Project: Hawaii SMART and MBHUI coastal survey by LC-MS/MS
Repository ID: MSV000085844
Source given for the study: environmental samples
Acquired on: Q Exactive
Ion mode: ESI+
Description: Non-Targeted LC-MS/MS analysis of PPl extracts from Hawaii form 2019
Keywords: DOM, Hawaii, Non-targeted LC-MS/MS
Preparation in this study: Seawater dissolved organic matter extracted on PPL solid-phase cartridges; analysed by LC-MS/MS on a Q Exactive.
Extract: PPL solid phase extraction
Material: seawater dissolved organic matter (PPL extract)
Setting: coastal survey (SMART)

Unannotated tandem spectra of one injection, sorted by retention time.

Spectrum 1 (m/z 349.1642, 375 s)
MZ|Height %
107.086|16.7
119.086|15.7
133.101|14.6
145.101|15.9
243.138|15.6
257.154|18.0
285.149|28.6
285.185|15.2
303.159|16.2
313.148|15.5
313.174|15.3
331.154|35.9
331.191|21.5
349.163|100.0

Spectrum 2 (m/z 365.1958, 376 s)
MZ|Height %
107.086|21.5
109.065|21.8
135.081|19.3
145.101|20.8
157.101|20.1
283.170|26.9
301.144|19.3
301.180|22.6
319.155|18.8
329.138|19.3
329.176|31.7
347.149|30.2
347.186|38.2
365.194|100.0

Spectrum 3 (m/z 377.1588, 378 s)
MZ|Height %
95.086|11.1
107.086|15.2
121.102|11.3
145.101|13.4
157.101|11.8
171.117|11.9
173.097|11.1
313.144|15.3
313.180|14.1
331.154|17.9
341.175|15.9
359.148|20.4
359.184|25.1
377.157|100.0

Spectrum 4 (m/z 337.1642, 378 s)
MZ|Height %
93.070|19.7
95.086|18.2
107.086|22.1
119.086|16.2
121.102|16.5
145.101|17.5
185.132|18.1
231.138|18.8
245.154|18.1
273.149|34.1
291.159|17.7
301.143|24.5
319.154|37.6
337.163|100.0

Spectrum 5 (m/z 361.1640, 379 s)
MZ|Height %
81.071|7.7
107.086|8.0
119.085|8.3
131.049|9.8
133.101|7.3
135.080|7.3
157.101|10.1
269.153|9.2
279.139|7.6
297.149|14.0
315.160|9.9
325.144|8.0
343.154|19.0
361.163|100.0

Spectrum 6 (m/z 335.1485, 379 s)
MZ|Height %
119.086|15.1
145.101|16.1
149.096|15.3
157.102|13.3
159.117|12.8
243.138|16.2
271.135|15.4
271.169|20.7
289.144|16.0
289.179|13.2
299.164|20.0
317.138|28.2
317.175|26.5
335.147|100.0

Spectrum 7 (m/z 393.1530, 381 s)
MZ|Height %
93.070|7.4
95.050|7.2
95.086|6.6
107.086|8.6
119.086|7.6
133.101|6.5
145.101|7.9
159.117|6.4
261.110|9.2
311.165|6.8
329.174|8.0
357.170|8.2
375.182|13.9
393.152|100.0

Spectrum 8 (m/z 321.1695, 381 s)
MZ|Height %
81.071|12.3
105.071|13.5
119.086|13.9
145.101|13.6
159.117|14.1
161.096|12.5
173.096|14.6
187.112|12.4
257.154|27.5
261.149|17.4
275.165|24.1
285.150|21.0
303.159|40.3
321.169|100.0

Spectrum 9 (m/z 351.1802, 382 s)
MZ|Height %
95.086|23.8
107.086|22.9
119.086|24.7
133.101|22.0
145.101|24.2
159.117|20.2
171.117|22.5
245.154|20.2
269.154|21.5
287.165|38.6
305.175|21.0
315.159|28.0
333.170|51.5
351.178|100.0

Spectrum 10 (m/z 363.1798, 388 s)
MZ|Height %
81.071|14.1
107.086|16.5
119.086|12.4
145.101|12.8
157.101|12.7
257.154|13.3
271.168|13.2
281.153|13.8
285.149|14.3
299.165|26.4
317.174|17.6
327.160|22.2
345.169|32.9
363.179|100.0

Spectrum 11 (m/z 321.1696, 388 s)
MZ|Height %
93.071|14.1
107.086|16.2
133.101|13.5
145.101|14.6
159.117|16.1
161.096|16.5
229.123|14.7
229.159|13.6
257.154|23.4
261.148|15.7
275.164|24.0
285.149|22.8
303.159|39.4
321.169|100.0

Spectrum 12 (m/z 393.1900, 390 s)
MZ|Height %
93.071|17.7
107.086|28.2
119.086|24.6
123.081|19.4
131.086|18.1
145.101|20.7
161.096|21.1
187.113|19.6
261.109|22.7
311.165|18.8
329.175|25.8
357.170|26.2
375.177|39.4
393.189|100.0

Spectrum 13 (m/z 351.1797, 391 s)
MZ|Height %
81.071|20.5
93.070|21.9
95.086|25.2
107.086|30.7
121.101|20.5
159.117|20.3
161.096|21.9
269.154|25.8
287.164|31.9
315.159|32.2
315.195|20.4
333.169|51.3
333.297|24.9
351.178|100.0

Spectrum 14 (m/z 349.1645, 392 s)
MZ|Height %
119.086|17.0
133.101|15.1
145.101|17.2
149.096|15.7
161.096|16.1
243.138|15.2
257.154|15.8
285.148|25.4
303.159|20.5
313.143|20.8
313.180|17.6
331.154|30.6
331.190|22.0
349.162|100.0

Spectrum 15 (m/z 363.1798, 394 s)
MZ|Height %
81.070|14.4
105.070|11.1
107.086|12.8
109.065|10.8
157.101|11.4
271.169|12.5
281.154|13.9
299.164|18.1
303.159|16.0
317.175|19.1
327.159|21.8
345.132|10.8
345.170|37.5
363.178|100.0

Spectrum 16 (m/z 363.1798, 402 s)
MZ|Height %
95.086|12.6
107.086|15.3
123.081|12.2
133.101|12.5
135.080|12.7
157.101|13.9
271.170|14.3
281.154|13.0
299.165|27.1
303.159|13.1
317.175|18.0
327.159|20.7
345.170|40.7
363.179|100.0

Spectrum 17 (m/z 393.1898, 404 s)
MZ|Height %
107.086|32.1
109.065|19.0
123.081|21.5
133.102|22.2
135.081|22.4
137.096|20.3
145.101|19.0
149.096|17.7
185.133|17.4
311.165|19.2
329.174|24.0
357.170|21.9
375.178|26.6
393.189|100.0

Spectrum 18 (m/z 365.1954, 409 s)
MZ|Height %
95.050|16.8
105.070|17.7
107.086|17.7
119.086|17.9
133.101|17.7
157.101|20.1
159.117|18.6
231.077|24.3
283.170|22.7
301.180|24.8
311.165|19.7
329.175|37.3
347.186|43.8
365.194|100.0

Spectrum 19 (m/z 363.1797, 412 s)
MZ|Height %
83.050|10.8
95.086|11.1
105.070|11.1
107.086|13.0
109.065|11.2
119.086|14.2
133.101|12.1
145.101|10.7
149.096|17.8
281.154|13.7
299.165|20.6
327.159|11.7
345.169|29.6
363.178|100.0

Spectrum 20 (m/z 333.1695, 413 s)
MZ|Height %
107.086|14.2
131.049|19.2
135.081|13.3
145.101|14.2
173.060|15.3
187.075|18.5
205.085|28.5
241.123|18.2
269.154|16.3
287.164|18.5
301.143|23.2
315.159|29.0
315.196|18.0
333.168|100.0

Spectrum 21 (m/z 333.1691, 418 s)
MZ|Height %
95.086|13.0
119.086|12.8
121.101|12.9
131.049|14.5
145.101|14.4
187.076|13.0
205.085|13.0
269.154|16.1
287.164|19.9
297.185|13.2
301.144|16.8
315.159|25.3
315.196|17.2
333.168|100.0

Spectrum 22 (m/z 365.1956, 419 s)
MZ|Height %
93.070|20.1
95.086|17.5
101.060|24.9
107.086|26.9
119.086|20.0
123.081|18.3
135.081|17.5
159.117|17.7
231.077|24.1
283.169|25.0
301.180|22.1
329.175|29.1
347.186|34.5
365.194|100.0

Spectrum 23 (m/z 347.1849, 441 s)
MZ|Height %
93.070|9.4
95.086|11.3
107.086|9.9
109.102|10.3
119.086|10.9
133.101|9.4
135.081|11.9
145.102|9.6
171.117|9.8
283.170|14.3
301.180|15.7
311.165|13.3
329.175|26.7
347.184|100.0

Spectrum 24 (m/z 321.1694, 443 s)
MZ|Height %
81.070|13.5
91.055|13.9
95.050|13.4
95.086|17.0
107.086|16.5
145.102|15.6
229.159|14.4
243.138|15.8
257.153|27.2
275.164|14.7
285.149|14.0
303.159|30.8
303.196|20.2
321.168|100.0

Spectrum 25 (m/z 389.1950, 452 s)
MZ|Height %
81.070|9.0
95.086|10.1
105.070|7.7
107.086|7.7
119.086|7.3
131.049|8.3
133.101|8.7
135.081|7.5
145.100|6.6
173.096|7.4
343.190|7.1
353.175|11.6
371.185|11.0
389.194|100.0

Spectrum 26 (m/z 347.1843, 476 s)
MZ|Height %
81.071|6.9
93.070|6.2
95.086|8.0
105.070|6.6
107.086|11.8
121.101|7.0
133.101|6.3
145.101|6.1
159.117|7.0
203.143|7.8
283.172|6.5
301.180|5.9
329.175|17.8
347.184|100.0

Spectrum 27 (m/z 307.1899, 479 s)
MZ|Height %
95.086|12.4
107.086|20.3
109.102|12.4
119.086|15.7
121.101|12.0
133.101|12.9
134.096|22.1
187.112|12.1
205.122|15.3
243.174|16.6
261.184|14.1
271.169|19.6
289.180|23.7
307.188|100.0

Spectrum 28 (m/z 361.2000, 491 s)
MZ|Height %
95.086|31.8
107.086|43.0
109.101|42.2
121.101|43.2
133.101|40.1
179.107|84.1
189.164|37.5
217.159|53.3
235.169|100.0
243.175|32.3
245.154|33.1
261.185|42.4
263.164|41.0
361.198|98.5

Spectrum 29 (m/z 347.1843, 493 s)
MZ|Height %
81.070|7.7
95.086|7.8
107.086|8.9
119.086|9.1
145.102|6.6
157.101|6.2
159.117|7.5
173.097|7.0
287.165|9.3
301.180|6.4
311.165|6.7
329.175|17.9
329.211|8.6
347.184|100.0

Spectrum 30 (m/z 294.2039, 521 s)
MZ|Height %
93.070|2.8
165.091|3.9
171.138|56.7
189.091|2.6
203.107|2.8
215.107|5.3
217.122|4.8
231.138|21.7
241.122|5.2
259.133|16.9
259.169|3.0
276.199|2.8
277.143|16.0
294.202|100.0

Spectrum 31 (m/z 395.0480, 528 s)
MZ|Height %
75.000|49.9
184.946|4.2
202.912|100.0

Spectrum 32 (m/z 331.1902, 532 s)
MZ|Height %
81.071|32.0
93.070|22.1
95.086|39.1
107.086|21.0
109.102|15.2
121.101|24.2
145.101|16.2
171.117|14.6
277.217|17.9
285.185|29.3
295.169|17.5
295.226|18.9
313.180|38.5
331.189|100.0

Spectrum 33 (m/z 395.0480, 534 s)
MZ|Height %
75.000|48.7
81.070|3.1
93.070|3.2
95.086|2.9
107.086|3.2
109.065|2.0
121.101|2.9
133.101|2.5
145.101|2.5
147.117|2.2
184.946|5.6
202.912|100.0

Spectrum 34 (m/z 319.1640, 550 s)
MZ|Height %
95.086|4.2
107.086|2.6
109.101|3.7
113.060|100.0
114.063|62.7
119.086|2.4
133.101|2.4
143.068|32.2
207.039|72.1
210.185|4.6
242.211|29.8
301.180|2.9
301.216|3.1
319.163|13.0

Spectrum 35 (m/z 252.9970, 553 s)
MZ|Height %
95.050|3.7
95.086|2.2
98.985|100.0
105.034|17.4
107.086|2.4
119.086|2.1
121.101|2.5
133.101|2.2
163.075|17.5
174.992|2.2
176.989|2.0
189.164|2.1
197.117|7.8
235.169|3.2

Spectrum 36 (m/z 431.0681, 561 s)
MZ|Height %
75.027|2.1
91.058|80.9
93.037|3.6
326.965|3.5
344.976|100.0
399.005|2.4
415.037|15.9

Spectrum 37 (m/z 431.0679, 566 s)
MZ|Height %
91.058|82.2
93.037|3.1
114.074|2.4
326.965|3.8
344.976|100.0
399.004|2.0
415.037|17.4

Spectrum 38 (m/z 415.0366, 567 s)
MZ|Height %
91.058|16.4
103.076|100.0
119.086|2.9
201.052|5.4
303.121|5.3
344.976|23.5
415.035|8.1

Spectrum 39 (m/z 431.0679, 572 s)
MZ|Height %
75.027|2.1
91.058|85.2
93.037|3.8
114.074|2.5
326.964|3.7
344.976|100.0
415.036|16.7

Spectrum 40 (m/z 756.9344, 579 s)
MZ|Height %
81.071|3.4
95.086|3.5
107.086|4.0
119.028|2.9
168.000|2.5
311.253|2.5
355.188|13.7
373.198|100.0
395.196|2.5
409.788|3.2
501.114|13.6
521.704|3.1
629.024|3.9
669.957|2.8

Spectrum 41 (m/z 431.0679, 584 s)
MZ|Height %
81.070|2.0
91.058|80.0
93.037|3.6
95.086|2.8
109.101|2.6
114.073|2.1
326.965|2.8
344.976|100.0
415.037|15.4

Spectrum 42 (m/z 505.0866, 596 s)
MZ|Height %
91.058|41.7
93.037|2.8
95.086|2.2
107.086|2.3
149.045|19.9
167.055|28.1
400.985|15.4
402.964|18.0
418.995|100.0
489.054|2.8

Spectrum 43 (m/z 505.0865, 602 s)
MZ|Height %
91.058|40.9
149.045|21.1
164.107|2.4
167.055|27.9
344.977|2.7
400.984|15.8
402.964|17.0
418.995|100.0
489.055|3.8

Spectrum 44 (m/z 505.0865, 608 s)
MZ|Height %
91.058|41.2
149.045|22.9
167.055|29.3
344.976|2.3
400.984|15.4
402.964|17.3
418.995|100.0
489.056|3.3

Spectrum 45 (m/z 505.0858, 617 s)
MZ|Height %
91.058|41.6
107.086|2.5
109.102|2.2
149.045|22.3
167.055|28.1
344.977|2.9
400.984|14.0
402.964|18.7
418.995|100.0
489.055|3.4

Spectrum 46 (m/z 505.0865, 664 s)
MZ|Height %
91.058|43.2
149.045|20.6
167.055|30.6
344.977|2.3
400.984|16.7
402.964|22.3
418.995|100.0
489.054|2.5

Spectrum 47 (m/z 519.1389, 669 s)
MZ|Height %
91.058|19.1
149.045|23.0
167.055|32.3
221.085|3.2
223.064|3.7
225.043|6.4
239.095|7.1
266.999|2.8
281.051|15.4
283.030|12.9
299.062|100.0
344.977|20.5
359.028|8.6
415.037|8.6

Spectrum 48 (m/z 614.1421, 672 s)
MZ|Height %
91.058|100.0
149.045|42.4
167.055|55.8
223.064|23.0
225.043|26.5
281.051|12.5
299.062|71.2
344.976|64.8
359.028|37.3
415.037|60.5
418.995|40.7
475.004|29.6
493.015|8.4
563.074|10.2

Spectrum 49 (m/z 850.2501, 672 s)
MZ|Height %
91.058|91.8
149.045|19.7
167.055|25.4
223.064|21.9
225.043|26.9
268.978|19.9
285.010|65.9
299.062|67.2
303.021|13.1
355.070|100.0
359.029|65.1
371.101|21.2
373.081|13.3
429.089|23.4

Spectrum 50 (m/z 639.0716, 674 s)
MZ|Height %
91.058|49.8
149.045|68.8
167.055|85.5
239.095|15.3
299.061|8.3
402.964|6.4
418.995|26.0
460.951|10.8
478.961|6.4
518.939|10.7
534.970|100.0
536.950|9.2
552.981|32.7
623.037|5.8

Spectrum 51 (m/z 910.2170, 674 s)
MZ|Height %
91.058|100.0
149.045|50.5
167.055|71.5
223.064|28.0
225.043|25.2
239.095|26.5
285.010|35.3
299.062|67.6
355.070|80.1
359.028|61.5
415.037|33.9
418.995|42.3
429.089|24.7
475.004|37.9

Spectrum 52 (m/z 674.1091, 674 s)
MZ|Height %
91.058|27.5
149.045|30.7
167.055|62.8
223.064|100.0
225.043|90.8
227.022|21.2
239.095|7.1
299.062|5.8
417.016|11.6
418.995|27.1
460.952|8.2
534.970|65.6
552.981|22.4
623.040|21.8

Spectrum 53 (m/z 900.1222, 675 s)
MZ|Height %
91.058|100.0
149.045|42.8
167.055|43.2
223.064|10.8
225.043|21.0
239.095|15.7
299.062|23.7
344.977|33.0
359.028|11.0
415.036|16.5
418.994|25.2
460.952|12.4
534.969|12.5
608.986|10.2

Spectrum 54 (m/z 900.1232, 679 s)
MZ|Height %
91.058|100.0
149.045|32.7
167.055|51.0
225.042|17.0
239.096|15.0
285.009|9.5
299.061|26.0
344.975|27.5
415.033|16.2
418.993|16.4
460.949|16.2
534.970|11.6
608.987|10.2
742.974|11.0

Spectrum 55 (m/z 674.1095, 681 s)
MZ|Height %
91.058|42.8
149.045|43.7
167.055|87.6
221.084|6.1
223.064|31.7
225.043|27.7
227.022|6.5
239.095|11.2
299.062|9.2
418.995|29.0
460.952|13.5
534.970|100.0
552.981|32.5
623.041|29.4

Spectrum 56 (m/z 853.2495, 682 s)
MZ|Height %
91.058|100.0
167.056|37.0
223.064|24.0
285.010|35.8
299.061|50.5
300.062|31.8
301.059|40.6
355.070|65.4
356.070|71.2
357.067|77.8
358.068|47.4
359.030|33.9
361.026|43.0
430.089|25.7

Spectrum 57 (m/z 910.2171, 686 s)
MZ|Height %
91.058|100.0
149.045|52.8
167.055|73.8
223.064|25.7
225.043|26.7
239.095|26.6
285.010|40.7
299.062|59.4
344.977|23.1
355.070|70.8
359.029|48.0
415.036|29.1
418.995|55.5
475.003|23.4

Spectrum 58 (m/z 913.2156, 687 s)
MZ|Height %
91.058|100.0
149.045|40.1
167.056|54.3
239.095|20.1
285.008|19.5
299.061|31.2
300.062|16.6
301.060|17.0
355.070|23.4
356.070|22.3
357.068|20.1
359.027|18.7
360.028|18.1
420.995|18.4

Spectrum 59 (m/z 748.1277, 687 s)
MZ|Height %
91.058|100.0
149.045|38.7
167.056|61.2
223.064|26.0
225.043|44.1
239.095|24.0
281.051|12.3
299.062|84.3
415.036|12.3
418.995|14.4
475.004|24.0
491.035|14.8
534.970|26.7
608.989|31.9

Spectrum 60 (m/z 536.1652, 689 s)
MZ|Height %
91.058|13.0
149.045|21.5
167.055|26.8
221.084|3.6
223.064|4.3
225.043|4.8
239.095|7.4
281.051|16.6
283.030|8.1
299.062|100.0
344.976|16.8
359.028|7.8
415.037|11.4
503.107|3.0

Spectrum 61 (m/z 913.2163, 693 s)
MZ|Height %
91.058|100.0
149.045|48.2
167.056|58.1
239.096|20.1
285.010|26.2
299.063|23.6
300.063|19.1
355.070|23.1
356.069|24.0
357.067|19.5
359.028|22.3
360.028|19.5
419.997|18.7
420.994|18.4

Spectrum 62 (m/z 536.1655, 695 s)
MZ|Height %
91.058|12.2
149.045|20.0
167.055|27.0
221.084|3.6
223.064|4.1
225.043|4.3
239.095|7.8
281.051|16.2
283.030|7.0
299.062|100.0
344.976|15.6
359.028|8.6
415.037|13.4
503.108|3.4

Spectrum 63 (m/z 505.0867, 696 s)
MZ|Height %
91.058|40.1
149.045|20.0
167.056|28.5
224.201|7.7
400.985|14.7
402.964|16.5
418.995|100.0
489.056|2.8

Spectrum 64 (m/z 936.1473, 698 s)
MZ|Height %
91.058|100.0
149.045|35.5
167.056|56.8
168.056|14.0
225.043|19.0
239.095|37.8
240.097|13.2
285.010|12.2
299.062|26.6
300.063|12.1
344.976|11.8
418.994|31.5
419.998|18.2
535.970|12.5

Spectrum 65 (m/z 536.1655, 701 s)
MZ|Height %
91.058|13.6
149.045|19.6
167.055|27.3
221.084|3.8
223.064|5.2
225.043|5.2
239.095|7.7
281.051|15.2
283.030|7.3
299.062|100.0
344.976|16.2
359.028|7.3
415.037|13.1
503.107|3.5

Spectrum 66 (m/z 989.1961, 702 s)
MZ|Height %
91.058|100.0
149.045|48.5
167.056|63.0
225.043|18.7
239.095|27.5
299.062|23.8
344.977|27.4
355.070|16.5
359.030|19.7
415.037|28.5
418.995|45.7
419.996|35.4
476.004|15.9
490.055|16.7

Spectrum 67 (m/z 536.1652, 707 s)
MZ|Height %
91.058|12.4
149.045|20.6
167.055|26.5
221.084|3.6
223.064|3.9
225.043|5.3
239.095|8.3
281.051|15.6
283.030|7.2
299.062|100.0
344.976|17.4
359.029|8.6
415.037|11.4
503.107|3.5

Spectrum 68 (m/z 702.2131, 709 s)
MZ|Height %
91.058|75.9
149.045|16.4
167.055|25.3
223.063|45.5
225.043|38.3
227.022|9.6
268.978|19.3
281.051|11.1
285.009|72.5
299.061|74.2
355.070|100.0
359.028|68.2
371.101|24.2
429.089|28.6

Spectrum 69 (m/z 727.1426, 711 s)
MZ|Height %
91.058|74.3
149.045|39.2
167.055|60.3
221.084|26.2
225.043|23.8
239.095|51.6
285.010|18.1
299.062|83.3
344.976|18.7
355.070|15.3
418.995|100.0
460.952|13.8
489.055|18.6
534.970|20.5

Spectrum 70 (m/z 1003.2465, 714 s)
MZ|Height %
91.058|100.0
149.045|46.6
167.055|69.1
225.043|27.6
239.095|20.3
285.010|33.7
299.061|62.3
300.063|26.0
355.070|50.6
356.069|39.7
359.028|40.3
415.036|20.3
418.995|37.0
419.996|28.1

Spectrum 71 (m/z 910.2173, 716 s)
MZ|Height %
91.058|100.0
149.045|46.9
167.056|63.7
223.063|22.7
225.042|29.0
239.095|32.1
285.011|24.6
299.062|66.5
355.070|72.9
359.029|42.4
415.037|25.6
418.995|41.3
460.950|21.3
475.007|21.5

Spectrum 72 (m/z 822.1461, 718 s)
MZ|Height %
91.058|100.0
149.045|42.4
167.055|61.1
223.064|17.6
225.043|30.4
239.095|23.5
285.009|15.9
299.062|66.1
344.976|22.2
355.070|26.1
418.996|19.7
460.952|26.0
534.971|22.3
549.023|16.2

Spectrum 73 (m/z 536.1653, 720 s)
MZ|Height %
91.058|12.1
149.045|18.0
167.055|25.8
185.154|6.7
221.085|3.2
223.064|4.2
225.043|4.3
239.095|7.5
281.051|13.1
283.030|8.4
299.062|100.0
344.977|18.2
359.028|7.4
415.037|14.0

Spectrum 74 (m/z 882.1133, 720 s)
MZ|Height %
91.058|100.0
149.045|19.4
167.056|23.7
225.043|8.6
239.094|8.3
299.061|12.2
344.976|96.9
359.028|6.2
415.037|70.1
418.995|10.4
608.990|7.5
654.906|7.6
668.952|6.1
742.975|10.0

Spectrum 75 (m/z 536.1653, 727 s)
MZ|Height %
89.061|4.2
91.058|13.8
149.045|17.8
167.055|23.4
221.086|3.1
223.064|5.3
225.044|3.6
239.095|7.4
281.051|16.0
283.031|6.6
299.062|100.0
344.976|14.3
359.029|6.1
415.037|12.0

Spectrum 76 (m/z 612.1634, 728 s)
MZ|Height %
91.058|12.8
223.064|29.2
225.043|29.9
227.022|8.6
268.978|4.2
281.051|13.8
283.030|8.3
285.010|15.6
297.083|11.1
299.062|100.0
303.022|2.2
355.070|43.9
373.083|3.8

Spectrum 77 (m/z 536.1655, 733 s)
MZ|Height %
91.058|11.9
149.045|19.8
167.056|23.7
221.085|3.5
223.063|5.5
225.043|4.7
239.094|6.2
281.051|10.0
283.030|6.3
299.062|100.0
344.977|11.0
359.029|7.8
415.036|11.8
503.107|2.8

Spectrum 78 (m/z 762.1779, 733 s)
MZ|Height %
91.058|100.0
149.045|45.0
167.056|58.8
223.064|25.6
225.043|34.3
239.095|33.3
285.009|30.5
299.062|74.2
344.975|23.5
355.070|48.5
359.029|17.5
415.036|18.0
418.995|89.1
489.057|25.2

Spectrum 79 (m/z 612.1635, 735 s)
MZ|Height %
91.058|11.1
131.085|2.6
223.064|29.0
225.043|25.4
227.023|5.2
281.051|16.9
283.031|7.7
285.009|11.5
297.082|11.0
299.062|100.0
303.020|4.2
312.689|3.3
355.070|36.8
373.082|4.4

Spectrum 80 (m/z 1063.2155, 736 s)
MZ|Height %
91.058|100.0
149.045|43.3
167.055|70.0
223.064|13.4
225.043|16.9
239.095|24.9
285.010|12.6
299.062|29.7
344.977|21.1
355.070|15.4
359.030|19.4
415.036|13.0
418.995|33.5
419.995|24.7

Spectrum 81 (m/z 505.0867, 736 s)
MZ|Height %
91.058|40.8
93.037|2.1
149.045|24.1
167.056|27.3
224.201|5.2
344.976|2.9
400.985|17.5
402.964|18.8
418.995|100.0

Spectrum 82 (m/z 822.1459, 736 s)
MZ|Height %
91.058|100.0
149.045|42.4
167.055|70.8
221.084|13.5
225.043|16.0
239.095|31.7
299.062|30.5
344.976|39.8
359.028|10.1
415.037|28.1
418.995|57.9
460.952|18.7
489.055|10.3
594.937|13.5

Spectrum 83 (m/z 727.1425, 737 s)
MZ|Height %
91.058|94.1
149.045|54.2
167.055|71.0
221.084|31.6
225.042|36.2
239.095|70.1
283.029|13.3
285.010|20.0
299.061|84.3
344.977|16.7
355.070|16.6
418.995|100.0
460.951|16.7
534.969|30.7

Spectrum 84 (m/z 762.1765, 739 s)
MZ|Height %
91.058|100.0
149.045|41.3
167.055|58.8
223.063|28.3
225.043|42.9
239.095|27.9
285.009|38.0
299.062|62.4
355.070|38.8
359.029|20.3
400.983|16.5
415.038|16.0
418.995|83.9
489.054|24.4

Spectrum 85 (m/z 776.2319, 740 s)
MZ|Height %
91.058|70.2
149.045|20.3
167.055|25.9
223.064|32.9
225.043|30.1
268.978|17.8
281.051|17.0
285.009|63.1
299.062|91.3
355.070|100.0
359.028|60.2
371.101|26.4
373.080|10.8
429.089|23.6

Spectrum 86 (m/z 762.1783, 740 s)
MZ|Height %
91.058|89.2
149.045|41.3
167.055|58.6
221.084|17.3
223.064|26.8
225.043|38.0
239.095|41.1
285.009|26.8
299.062|81.5
344.976|27.4
355.070|49.9
415.037|21.1
418.995|100.0
489.055|37.6

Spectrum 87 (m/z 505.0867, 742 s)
MZ|Height %
91.058|41.2
149.045|20.8
167.055|29.7
224.202|5.9
299.063|2.2
344.976|2.5
400.986|12.1
402.964|15.3
418.995|100.0

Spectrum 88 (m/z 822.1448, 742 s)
MZ|Height %
91.058|100.0
149.045|50.9
167.056|77.4
221.085|13.5
225.043|24.7
239.095|31.0
299.062|41.8
344.977|42.6
359.030|8.8
415.036|21.9
418.995|50.0
460.951|23.1
594.938|14.7
608.986|10.5

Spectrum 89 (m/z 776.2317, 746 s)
MZ|Height %
91.058|72.2
149.045|19.3
167.055|24.7
223.064|32.2
225.043|27.3
268.978|17.6
281.051|13.8
285.010|59.7
299.062|90.6
355.070|100.0
359.028|64.4
371.101|25.3
373.080|11.7
429.089|23.1

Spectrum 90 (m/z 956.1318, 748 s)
MZ|Height %
91.058|100.0
149.045|32.4
167.055|37.2
239.095|17.9
299.063|18.8
344.976|71.6
402.964|8.1
415.037|58.4
418.995|63.9
460.952|7.6
475.004|10.0
489.056|27.1
491.034|15.2
534.970|15.2

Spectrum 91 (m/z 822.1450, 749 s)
MZ|Height %
91.058|100.0
149.045|48.7
167.056|84.1
221.084|17.3
225.043|28.8
239.095|39.5
299.062|50.4
344.976|32.5
415.037|17.8
418.995|37.5
460.951|24.9
489.055|13.5
549.021|13.4
594.941|16.1
